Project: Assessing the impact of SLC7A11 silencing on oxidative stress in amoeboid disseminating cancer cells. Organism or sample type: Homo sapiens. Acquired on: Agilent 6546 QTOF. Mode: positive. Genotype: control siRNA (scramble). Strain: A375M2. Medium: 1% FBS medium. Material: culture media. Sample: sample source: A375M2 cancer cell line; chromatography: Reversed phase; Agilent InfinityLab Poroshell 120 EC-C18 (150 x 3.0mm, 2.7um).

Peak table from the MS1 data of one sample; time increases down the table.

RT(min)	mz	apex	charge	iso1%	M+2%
7.92	353.144	1.2e4	-	-	-
7.92	556.167	1.0e4	1	33	-
7.92	106.064	1.0e4	-	-	-
7.92	234.059	9.3e3	-	-	-
7.92	578.150	8.4e3	-	-	-
7.92	417.941	8.1e3	-	-	-
7.92	531.082	7.7e3	-	-	-
7.92	423.957	7.4e3	-	-	-
7.92	611.018	7.2e3	-	-	-
7.92	250.036	7.1e3	-	-	-
7.92	589.032	7.0e3	-	-	-
7.92	375.113	6.7e3	-	-	-
7.92	572.136	6.5e3	-	-	-
7.92	192.031	6.5e3	-	-	-
7.92	385.998	6.4e3	-	-	-
7.92	429.974	6.2e3	-	-	-
7.92	577.938	6.2e3	-	-	-
7.92	190.016	6.1e3	-	-	-
7.92	366.006	6.0e3	-	-	-
7.94	283.070	2.5e4	-	-	-
7.94	220.933	2.1e4	-	-	-
7.94	364.017	1.4e4	-	-	-
7.94	397.108	1.3e4	-	-	-
7.94	242.915	1.1e4	-	-	-
7.94	545.072	8.4e3	-	-	-
7.94	202.923	7.4e3	-	-	-
7.94	331.162	6.8e3	-	-	-
7.96	423.140	4.2e4	1	28	-
7.96	198.951	2.8e4	-	-	-
7.96	407.163	2.2e4	-	-	-
7.96	445.122	9.8e3	-	-	-
7.97	258.071	4.1e4	-	-	-
7.97	483.187	2.5e4	-	-	-
7.97	142.085	1.9e4	-	-	-
7.97	456.006	1.8e4	-	-	-
7.97	160.095	1.8e4	-	-	-
7.97	128.001	1.7e4	-	-	-
7.97	116.033	1.4e4	-	-	-
7.97	224.087	1.4e4	-	-	-
7.97	156.100	1.1e4	-	-	-
7.97	418.048	1.1e4	-	-	-
7.97	113.058	1.0e4	-	-	-
7.97	200.090	7.7e3	-	-	-
7.97	631.967	7.5e3	-	-	-
7.97	440.039	6.6e3	-	-	-
7.99	261.088	3.2e4	1	17	-
7.99	247.085	3.1e4	-	-	-
7.99	753.219	2.3e4	1	38	-
7.99	411.220	2.1e4	1	23	-
7.99	377.130	1.6e4	-	-	-
7.99	653.133	1.3e4	-	-	-
7.99	150.076	1.0e4	-	-	-
7.99	320.118	1.0e4	-	-	-
7.99	433.202	8.8e3	-	-	-
7.99	471.971	7.6e3	-	-	-
7.99	929.182	7.3e3	-	-	-
7.99	200.058	7.1e3	-	-	-
7.99	355.083	7.0e3	-	-	-
7.99	908.015	7.0e3	-	-	-
7.99	380.085	6.5e3	-	-	-
8.01	710.073	3.7e4	1	28	-
8.01	376.143	3.0e4	1	22	-
8.01	847.217	2.6e4	1	31	23
8.01	540.127	2.5e4	-	-	-
8.01	517.144	1.9e4	-	-	-
8.01	991.320	1.8e4	1	42	-
8.01	260.089	1.4e4	-	-	-
8.01	716.088	1.3e4	-	-	-
8.01	1013.299	1.2e4	-	-	-
8.01	694.101	1.2e4	-	-	-
8.01	732.053	1.2e4	-	-	-
8.01	907.240	1.1e4	1	28	28
8.01	350.095	1.1e4	-	-	-
8.01	1029.266	9.1e3	-	-	-
8.01	886.034	8.6e3	-	-	-
8.01	658.214	7.2e3	-	-	-
8.01	479.137	6.7e3	-	-	-
8.01	366.120	6.4e3	-	-	-
8.02	110.059	3.8e4	-	-	-
8.02	262.040	3.4e4	-	-	-
8.02	101.070	2.9e4	-	-	-
8.02	114.090	2.5e4	-	-	-
8.02	158.959	2.1e4	-	-	-
8.02	490.111	1.9e4	-	-	-
8.02	181.095	1.9e4	-	-	-
8.02	339.087	1.6e4	-	-	-
8.02	115.085	1.5e4	-	-	-
8.02	176.970	1.3e4	-	-	-
8.02	193.132	1.2e4	-	-	-
8.02	424.112	9.7e3	2	50	-
8.02	562.107	8.7e3	-	-	-
8.02	452.133	7.9e3	-	-	-
8.02	869.197	7.4e3	1	46	-
8.02	556.092	6.5e3	-	-	-
8.02	151.122	6.2e3	-	-	-
8.02	100.038	6.1e3	-	-	-
8.02	738.068	6.0e3	-	-	-
8.04	478.153	3.2e4	1	24	-
8.04	170.116	2.2e4	-	-	-
8.04	141.101	1.6e4	-	-	-
8.04	233.057	1.1e4	-	-	-
8.06	383.189	3.4e4	-	-	-
8.06	909.218	2.9e4	-	-	-
8.06	742.229	1.3e4	1	24	-
8.06	392.149	1.1e4	-	-	-
8.06	267.091	9.9e3	-	-	-
8.06	199.069	9.5e3	-	-	-
8.07	433.135	2.4e4	1	38	-
8.07	277.116	2.2e4	-	-	-
8.07	127.061	1.4e4	-	-	-
8.07	313.082	1.2e4	-	-	-
8.12	376.114	3.3e4	-	-	-
8.12	247.073	1.4e4	-	-	-
8.14	158.034	2.4e4	-	-	-
8.14	1306.902	1.8e4	1	60	18
8.14	436.386	1.2e4	-	-	-
8.14	230.046	1.1e4	1	21	-
8.14	142.031	8.1e3	-	-	-
8.14	332.105	7.1e3	-	-	-
8.14	295.072	6.6e3	-	-	-
8.14	375.110	6.3e3	-	-	-
8.16	436.114	2.3e4	-	-	-
8.16	420.168	6.9e3	-	-	-
8.24	232.152	1.5e4	1	13	-
8.26	600.191	7.2e3	-	-	-
8.27	872.332	1.1e4	-	-	-
8.27	289.069	1.0e4	-	-	-
8.29	1305.400	8.0e3	-	-	-
8.31	306.096	4.4e4	-	-	-
8.31	870.269	4.2e4	-	-	-
8.31	1523.967	2.5e4	2	114	-
8.31	304.093	9.1e3	-	-	-
8.32	289.086	4.2e4	-	-	-
8.32	130.049	2.7e4	-	-	-
8.32	202.051	2.3e4	-	-	-
8.32	184.041	2.1e4	-	-	-
8.32	131.037	1.1e4	-	-	-
8.32	262.075	6.9e3	-	-	-
8.32	436.465	6.8e3	-	-	-
8.34	135.054	3.1e4	-	-	-
8.34	186.056	2.8e4	1	18	10
8.34	909.217	2.7e4	1	39	20
8.34	1288.391	1.8e4	1	52	-
8.34	1047.233	1.6e4	1	43	32
8.34	1000.312	1.3e4	1	41	-
8.34	1328.378	1.1e4	-	-	-
8.34	1482.364	1.1e4	1	57	36
8.34	1344.345	9.5e3	1	60	-
8.34	419.031	6.6e3	-	-	-
8.34	1483.355	6.5e3	1	59	-
8.36	259.094	3.4e4	1	15	-
8.36	185.036	3.3e4	1	16	-
8.36	853.260	2.8e4	1	29	15
8.36	418.371	1.9e4	1	28	-
8.36	187.052	1.8e4	1	16	-
8.36	418.396	1.7e4	2	26	-
8.36	293.081	1.6e4	1	23	-
8.36	266.093	1.5e4	-	-	-
8.36	160.041	1.5e4	-	-	-
8.36	129.065	1.2e4	-	-	-
8.36	418.447	1.1e4	3	55	-
8.36	1085.179	1.1e4	1	46	-
8.36	418.519	1.1e4	3	59	-
8.36	418.494	9.4e3	3	66	-
8.36	141.047	9.1e3	-	-	-
8.36	215.046	9.0e3	-	-	-
8.36	418.931	8.8e3	-	-	-
8.36	457.119	7.9e3	-	-	-
8.36	1069.212	7.1e3	1	36	49
8.36	418.621	6.3e3	-	-	-
8.36	1310.373	6.1e3	-	-	-
8.37	261.128	3.7e4	1	12	-
8.37	615.166	3.5e4	1	19	16
8.37	835.250	1.4e4	-	-	-
8.37	418.470	1.3e4	-	-	-
8.37	418.422	1.2e4	-	-	-
8.37	139.031	1.2e4	-	-	-
8.37	419.088	9.3e3	-	-	-
8.37	1029.223	9.2e3	1	53	-
8.37	418.958	7.9e3	-	-	-
8.37	419.000	7.5e3	-	-	-
8.37	418.573	7.1e3	3	80	-
8.37	418.823	6.7e3	-	-	-
8.37	418.725	6.4e3	-	-	-
8.37	636.060	6.2e3	-	-	-
8.39	327.152	2.9e4	1	19	-
8.39	875.240	1.8e4	1	35	-
8.39	181.068	1.7e4	-	-	-
8.39	587.161	1.6e4	1	25	-
8.39	456.076	1.5e4	1	21	-
8.39	197.988	1.2e4	-	-	-
8.39	891.206	1.0e4	-	-	-
8.39	462.092	9.0e3	-	-	-
8.39	634.073	8.2e3	-	-	-
8.39	1051.200	7.1e3	-	-	-
8.39	418.646	6.9e3	1	40	-
8.39	1067.168	6.8e3	1	50	-
8.39	547.169	6.8e3	-	-	-
8.41	650.048	4.1e4	1	24	11
8.41	173.079	2.6e4	1	10	-
8.41	632.037	1.6e4	1	25	-
8.41	144.100	1.4e4	-	-	-
8.41	281.097	1.1e4	-	-	-
8.41	737.124	8.4e3	-	-	-
8.41	281.076	8.3e3	-	-	-
8.42	229.152	3.5e4	1	14	-
8.42	297.140	3.2e4	-	-	-
8.42	103.053	2.6e4	-	-	-
8.42	188.090	1.2e4	-	-	-
8.42	275.158	1.2e4	-	-	-
8.42	142.085	9.2e3	-	-	-
8.42	215.137	9.1e3	-	-	-
8.42	358.199	7.7e3	-	-	-
8.42	136.060	6.2e3	-	-	-
8.42	687.994	6.1e3	-	-	-
8.44	169.132	1.3e4	-	-	-
8.44	899.253	1.2e4	1	39	-
8.44	379.194	1.0e4	-	-	-
8.44	859.264	7.6e3	-	-	-
8.44	1091.187	6.1e3	1	48	-
8.46	883.279	4.6e4	1	56	15
8.46	877.274	3.1e4	1	45	17
8.46	177.062	2.6e4	-	-	-
8.46	397.205	1.4e4	-	-	-
8.46	100.111	1.1e4	-	-	-
8.46	125.539	1.1e4	-	-	-
8.46	132.042	9.7e3	-	-	-
8.46	921.229	9.7e3	1	40	-
8.46	269.111	9.5e3	-	-	-
8.46	915.224	8.7e3	1	43	-
8.46	486.107	8.1e3	-	-	-
8.46	119.035	8.1e3	-	-	-
8.46	159.033	6.8e3	-	-	-
8.46	1097.189	6.6e3	1	52	-
8.46	618.104	6.1e3	-	-	-
8.47	628.021	4.0e4	3	106	-
8.47	656.054	3.1e4	1	27	-
8.47	480.097	2.8e4	1	26	10
8.47	106.039	2.1e4	-	-	-
8.47	905.260	1.7e4	1	54	-
8.47	635.348	1.6e4	3	129	-
8.47	329.079	1.4e4	-	-	-
8.47	148.049	1.2e4	-	-	-
8.47	832.014	1.1e4	-	-	-
8.47	140.001	1.0e4	-	-	-
8.47	178.070	9.1e3	-	-	-
8.47	108.054	9.0e3	-	-	-
8.47	267.095	8.5e3	-	-	-
8.47	640.078	8.4e3	1	33	-
8.47	662.067	7.3e3	1	38	-
8.47	107.048	6.9e3	-	-	-
8.47	678.037	6.7e3	-	-	-
8.47	317.072	6.1e3	-	-	-
8.49	277.113	3.1e4	1	14	-
8.49	306.188	1.7e4	-	-	-
8.49	293.108	1.4e4	-	-	-
8.49	290.100	1.2e4	-	-	-
8.49	195.110	1.0e4	-	-	-
8.49	349.136	9.2e3	-	-	-
8.49	832.019	9.1e3	-	-	-
8.49	450.154	8.7e3	-	-	-
8.49	155.080	8.1e3	-	-	-
8.49	255.131	7.3e3	-	-	-
8.49	235.116	6.8e3	-	-	-
8.49	121.990	6.8e3	-	-	-
8.49	294.105	6.5e3	-	-	-
8.51	694.007	6.5e3	-	-	-
8.51	188.072	6.1e3	-	-	-
8.52	428.825	1.3e4	-	-	-
8.52	480.164	1.1e4	-	-	-
8.52	218.938	1.1e4	-	-	-
8.52	323.132	1.1e4	-	-	-
8.52	826.009	7.3e3	-	-	-
8.52	138.090	7.0e3	-	-	-
8.52	373.135	6.3e3	-	-	-
8.54	102.925	2.2e4	-	-	-
8.54	212.145	1.8e4	-	-	-
8.54	198.939	1.5e4	1	17	-
8.54	180.928	1.3e4	-	-	-
8.54	293.042	1.2e4	-	-	-
8.54	469.004	1.0e4	-	-	-
8.54	345.113	9.7e3	-	-	-
8.54	140.949	9.3e3	-	-	-
8.54	299.059	7.4e3	-	-	-
8.54	374.901	6.9e3	-	-	-
8.54	304.172	6.3e3	-	-	-
8.56	374.139	1.3e4	-	-	-
8.56	211.152	1.2e4	-	-	-
8.56	246.932	8.0e3	-	-	-
8.56	847.988	6.2e3	-	-	-
8.57	212.072	4.1e4	1	19	7
8.57	469.149	3.7e4	1	21	6
8.57	491.130	2.6e4	1	25	-
8.57	275.104	2.3e4	1	18	-
8.57	116.069	2.1e4	-	-	-
8.57	297.085	1.4e4	-	-	-
8.57	349.107	1.1e4	-	-	-
8.57	333.149	9.8e3	-	-	-
8.57	242.098	9.8e3	-	-	-
8.57	110.059	7.3e3	-	-	-
8.57	252.141	7.1e3	-	-	-
8.57	186.147	6.4e3	-	-	-
8.59	116.940	1.9e4	-	-	-
8.59	181.095	1.5e4	-	-	-
8.59	156.064	1.3e4	-	-	-
8.59	1083.163	1.2e4	1	24	-
8.59	417.171	1.2e4	-	-	-
8.59	868.253	1.1e4	-	-	-
8.59	300.164	1.1e4	-	-	-
8.59	246.044	1.0e4	-	-	-
8.59	361.078	1.0e4	-	-	-
8.59	473.078	8.7e3	-	-	-
8.59	1105.145	7.4e3	-	-	-
8.59	247.052	6.2e3	-	-	-
8.59	229.098	6.1e3	-	-	-
8.61	615.166	4.6e4	1	25	18
8.61	435.632	2.7e4	-	-	-
8.61	124.074	2.5e4	-	-	-
8.61	361.134	2.1e4	-	-	-
8.61	586.101	2.0e4	1	23	-
8.61	261.142	1.8e4	-	-	-
8.61	907.202	1.6e4	1	43	-
8.61	132.101	1.5e4	-	-	-
8.61	170.079	1.0e4	-	-	-
8.61	427.088	1.0e4	-	-	-
8.61	130.064	9.7e3	-	-	-
8.61	561.058	9.3e3	-	-	-
8.61	106.064	9.2e3	-	-	-
8.61	438.194	8.7e3	-	-	-
8.61	509.136	8.5e3	-	-	-
8.61	913.216	8.3e3	-	-	-
8.61	537.131	8.2e3	-	-	-
8.61	142.031	8.2e3	-	-	-
8.61	450.100	8.0e3	-	-	-
8.61	283.124	7.6e3	-	-	-
8.61	279.684	7.6e3	-	-	-
8.61	434.123	6.9e3	2	76	-
8.61	198.111	6.6e3	-	-	-
8.61	476.202	6.6e3	1	36	-
8.61	1089.178	6.6e3	1	36	-
8.61	244.116	6.4e3	-	-	-
8.61	339.152	6.4e3	-	-	-
8.61	1067.194	6.1e3	1	45	47
8.62	156.079	3.7e4	-	-	-
8.62	202.084	3.5e4	-	-	-
8.62	585.369	1.4e4	1	40	-
8.62	468.110	1.1e4	-	-	-
8.62	298.868	8.9e3	-	-	-
8.62	335.104	8.8e3	-	-	-
8.62	248.060	8.1e3	-	-	-
8.62	579.194	7.0e3	-	-	-
8.62	446.119	7.0e3	-	-	-
8.62	200.928	6.5e3	-	-	-
8.62	142.065	6.4e3	-	-	-
8.64	249.155	2.3e4	1	13	-
8.64	176.969	2.1e4	-	-	-
8.64	218.887	9.7e3	-	-	-
8.64	460.127	7.7e3	-	-	-
8.64	376.890	6.3e3	-	-	-
8.66	236.898	2.3e4	-	-	-
8.66	524.154	9.2e3	-	-	-
8.66	258.880	6.5e3	-	-	-
8.67	431.106	1.4e4	-	-	-
8.67	656.068	7.3e3	-	-	-
8.67	450.113	6.7e3	-	-	-
8.69	631.158	1.9e4	1	28	-
8.69	672.027	1.0e4	-	-	-
8.69	680.103	9.4e3	-	-	-
8.69	434.842	8.8e3	-	-	-
8.69	246.024	8.6e3	-	-	-
8.69	252.863	8.1e3	-	-	-
8.69	604.143	7.0e3	-	-	-
8.69	110.974	6.1e3	-	-	-
8.71	135.969	3.7e4	-	-	-
8.71	284.008	3.7e4	2	18	-
8.71	109.012	3.4e4	1	16	14
8.71	152.054	2.3e4	1	18	15
8.71	166.016	1.6e4	-	-	-
8.71	358.002	1.5e4	-	-	-
8.71	377.994	1.4e4	-	-	-
8.71	242.915	1.4e4	-	-	-
8.71	276.019	1.2e4	-	-	-
8.71	124.060	1.1e4	-	-	-
8.71	742.971	1.0e4	-	-	-
8.71	150.039	1.0e4	-	-	-
8.71	152.037	9.9e3	-	-	-
8.71	585.898	9.2e3	-	-	-
8.71	569.930	8.9e3	-	-	-
8.71	442.142	8.5e3	-	-	-
8.71	613.014	8.4e3	-	-	-
8.71	198.059	8.1e3	-	-	-
8.71	136.006	7.9e3	-	-	-
8.71	100.027	7.4e3	-	-	-
8.71	515.073	6.8e3	-	-	-
8.71	461.957	6.8e3	-	-	-
8.71	616.181	6.2e3	1	58	-
8.71	529.060	6.1e3	-	-	-
8.72	353.978	4.0e4	1	11	-
8.72	356.012	3.7e4	1	22	-
8.72	399.104	3.6e4	-	-	-
